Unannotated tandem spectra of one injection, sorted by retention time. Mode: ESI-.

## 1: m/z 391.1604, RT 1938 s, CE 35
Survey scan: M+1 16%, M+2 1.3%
| 372.2267 | 1 |
| 363.3090 | 2 |
| 347.0252 | 3 |
| 345.1044 | 100 |
| 259.1237 | 3 |
| 257.0732 | 1 |
| 226.9209 | 1 |
| 211.0638 | 2 |
| 183.0964 | 1 |
| 179.0067 | 8 |
| 161.0109 | 11 |
| 142.9937 | 1 |
| 112.9209 | 2 |

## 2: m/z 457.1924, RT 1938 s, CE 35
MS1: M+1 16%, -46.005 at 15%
| 439.1456 | 1 |
| 421.2390 | 1 |
| 411.2617 | 100 |

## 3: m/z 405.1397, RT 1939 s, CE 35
| 387.2908 | 8 |
| 369.1246 | 2 |
| 363.0575 | 3 |
| 361.3096 | 3 |
| 359.1635 | 100 |
| 345.2177 | 12 |
| 343.0951 | 2 |
| 341.0486 | 1 |
| 333.2598 | 2 |
| 325.3132 | 1 |
| 276.1429 | 2 |
| 241.0274 | 14 |
| 225.1552 | 3 |
| 223.1487 | 1 |
| 210.0284 | 1 |
| 196.9539 | 2 |
| 181.0042 | 1 |
| 179.0508 | 3 |
| 160.9622 | 2 |

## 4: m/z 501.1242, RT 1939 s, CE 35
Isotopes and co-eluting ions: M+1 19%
| 484.2879 | 4 |
| 483.2672 | 12 |
| 457.2271 | 3 |
| 455.3529 | 1 |
| 441.1797 | 1 |
| 440.3268 | 1 |
| 439.2777 | 5 |
| 355.2335 | 1 |
| 338.1369 | 2 |
| 337.1738 | 17 |
| 326.2828 | 1 |
| 325.1787 | 10 |
| 174.9561 | 3 |
| 164.0830 | 10 |
| 162.9753 | 100 |

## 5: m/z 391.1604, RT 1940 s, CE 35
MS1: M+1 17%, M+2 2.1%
| 345.1093 | 100 |
| 211.0840 | 2 |
| 179.0594 | 4 |
| 165.0758 | 1 |
| 160.9203 | 6 |

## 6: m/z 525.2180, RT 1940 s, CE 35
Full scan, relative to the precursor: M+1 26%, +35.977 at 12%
| 507.3035 | 100 |
| 490.3654 | 2 |
| 489.2985 | 15 |
| 481.2422 | 19 |
| 479.3784 | 60 |
| 478.6961 | 5 |
| 465.3321 | 20 |
| 463.0858 | 3 |
| 457.0590 | 2 |
| 439.4893 | 2 |
| 419.2164 | 7 |
| 407.2703 | 7 |
| 399.2095 | 3 |
| 363.3167 | 6 |
| 352.3660 | 3 |
| 349.3330 | 9 |
| 335.1503 | 3 |
| 235.1775 | 3 |
| 215.0318 | 7 |
| 193.1297 | 5 |
| 174.9453 | 13 |
| 157.0127 | 8 |

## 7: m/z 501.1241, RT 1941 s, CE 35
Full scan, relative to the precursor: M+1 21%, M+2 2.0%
| 484.2625 | 4 |
| 483.2028 | 11 |
| 457.2066 | 2 |
| 455.3609 | 1 |
| 440.2771 | 1 |
| 439.2662 | 5 |
| 355.1442 | 1 |
| 338.1240 | 2 |
| 337.1367 | 16 |
| 326.1299 | 1 |
| 325.1208 | 12 |
| 174.9434 | 3 |
| 164.0111 | 8 |
| 162.9712 | 100 |

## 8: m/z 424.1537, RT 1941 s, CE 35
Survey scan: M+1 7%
| 406.3189 | 19 |
| 405.2250 | 100 |
| 387.1852 | 8 |
| 380.2128 | 3 |
| 364.2175 | 13 |
| 363.1442 | 48 |
| 361.2442 | 7 |
| 343.1156 | 2 |
| 335.2243 | 5 |
| 305.1334 | 8 |
| 291.1743 | 4 |
| 235.1932 | 3 |
| 214.9746 | 11 |
| 193.0679 | 7 |
| 191.0640 | 8 |
| 178.8279 | 3 |
| 174.9943 | 43 |
| 173.9551 | 3 |
| 173.0185 | 23 |
| 156.8761 | 15 |
| 142.9861 | 4 |
| 131.0143 | 8 |

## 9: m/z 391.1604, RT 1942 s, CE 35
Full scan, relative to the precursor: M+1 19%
| 345.1397 | 100 |
| 310.8420 | 1 |
| 229.1964 | 1 |
| 211.1170 | 2 |
| 178.9249 | 5 |
| 165.0510 | 1 |
| 161.0172 | 7 |
| 158.8899 | 2 |

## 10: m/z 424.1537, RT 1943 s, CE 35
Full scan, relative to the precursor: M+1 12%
| 406.2625 | 21 |
| 405.1872 | 100 |
| 387.2314 | 9 |
| 364.2961 | 9 |
| 363.1884 | 67 |
| 361.2753 | 15 |
| 337.2820 | 7 |
| 335.2314 | 6 |
| 317.1737 | 4 |
| 305.2733 | 8 |
| 291.2386 | 6 |
| 235.1016 | 5 |
| 214.9963 | 10 |
| 193.0294 | 8 |
| 191.0086 | 7 |
| 178.9835 | 8 |
| 175.0547 | 44 |
| 173.0509 | 39 |
| 160.8773 | 5 |
| 156.9653 | 20 |
| 130.8376 | 8 |
| 128.9956 | 3 |

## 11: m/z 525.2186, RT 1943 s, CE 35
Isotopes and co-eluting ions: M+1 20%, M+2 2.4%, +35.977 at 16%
| 507.3547 | 100 |
| 506.2598 | 6 |
| 495.4623 | 6 |
| 489.2136 | 20 |
| 481.3994 | 5 |
| 479.2338 | 100 |
| 465.2076 | 41 |
| 445.2764 | 7 |
| 438.5115 | 5 |
| 429.2320 | 5 |
| 424.7958 | 4 |
| 415.3610 | 5 |
| 405.2125 | 5 |
| 375.4130 | 9 |
| 363.0259 | 5 |
| 349.2295 | 6 |
| 345.1869 | 9 |
| 334.9659 | 5 |
| 311.1027 | 8 |
| 174.9408 | 10 |
| 173.1397 | 6 |
| 156.9556 | 7 |

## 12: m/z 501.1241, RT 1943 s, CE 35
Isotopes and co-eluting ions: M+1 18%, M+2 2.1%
| 484.2691 | 4 |
| 483.2388 | 10 |
| 457.1477 | 2 |
| 455.3381 | 2 |
| 440.2944 | 1 |
| 439.2339 | 5 |
| 355.0627 | 1 |
| 338.1882 | 3 |
| 337.1298 | 16 |
| 326.2005 | 1 |
| 325.0500 | 9 |
| 174.9911 | 3 |
| 164.0765 | 9 |
| 162.9726 | 100 |

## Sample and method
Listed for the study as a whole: Petroselinum crispum, blank sample
Instrument: LTQ-FT (Thermo Fisher Scientific)
Run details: treatment: cultivation shelf grown; tissue: shoot; organism: Petroselinum crispum; cultivar: Paramount
Study: LC-MS analysis of parsley
